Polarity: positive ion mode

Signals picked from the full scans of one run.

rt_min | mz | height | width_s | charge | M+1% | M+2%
17.97 | 117.940 | 1.9e1 | 5 | - | - | -
17.97 | 127.973 | 1.6e1 | 7 | - | - | -
17.97 | 111.524 | 1.0e1 | 13 | - | - | -
17.97 | 671.642 | 9.1e0 | 3 | - | - | -
17.98 | 282.922 | 1.5e1 | 2 | - | - | -
17.98 | 130.011 | 1.0e1 | 3 | - | - | -
17.99 | 171.997 | 4.7e1 | 8 | - | - | -
17.99 | 276.901 | 3.0e1 | 6 | - | - | -
17.99 | 406.794 | 2.1e1 | 5 | - | - | -
17.99 | 136.465 | 1.7e1 | 3 | - | - | -
17.99 | 125.472 | 1.3e1 | 9 | - | - | -
17.99 | 105.966 | 1.3e1 | 11 | - | - | -
17.99 | 141.001 | 1.2e1 | 4 | - | - | -
17.99 | 306.888 | 1.1e1 | 5 | - | - | -
17.99 | 117.936 | 1.6e1 | 4 | - | - | -
17.99 | 404.813 | 1.1e1 | 5 | - | - | -
18.00 | 144.992 | 2.4e1 | 8 | - | - | -
18.00 | 109.023 | 1.6e1 | 4 | - | - | -
18.00 | 185.923 | 1.6e1 | 5 | - | - | -
18.01 | 299.911 | 3.1e1 | 4 | - | - | -
18.01 | 153.008 | 2.4e1 | 6 | - | - | -
18.02 | 259.892 | 4.2e1 | 2 | - | - | -
18.02 | 263.873 | 3.9e1 | 5 | - | - | -
18.02 | 301.872 | 1.3e1 | 4 | - | - | -
18.02 | 449.778 | 1.1e1 | 5 | - | - | -
18.02 | 102.513 | 8.1e0 | 5 | - | - | -
18.03 | 480.726 | 3.1e1 | 9 | - | - | -
18.03 | 595.642 | 7.1e0 | 6 | - | - | -
18.04 | 451.771 | 1.7e1 | 4 | - | - | -
18.04 | 127.459 | 1.5e1 | 11 | - | - | -
18.04 | 282.913 | 1.1e1 | 3 | - | - | -
18.05 | 172.000 | 3.6e1 | 4 | - | - | -
18.05 | 165.989 | 1.0e1 | 2 | - | - | -
18.05 | 512.817 | 2.3e1 | 4 | - | - | -
18.05 | 131.977 | 1.8e1 | 7 | - | - | -
18.05 | 239.894 | 7.1e0 | 4 | - | - | -
18.06 | 364.786 | 8.1e0 | 3 | - | - | -
18.07 | 112.962 | 3.9e1 | 10 | - | - | -
18.07 | 244.878 | 3.1e1 | 3 | - | - | -
18.07 | 305.904 | 2.6e1 | 5 | - | - | -
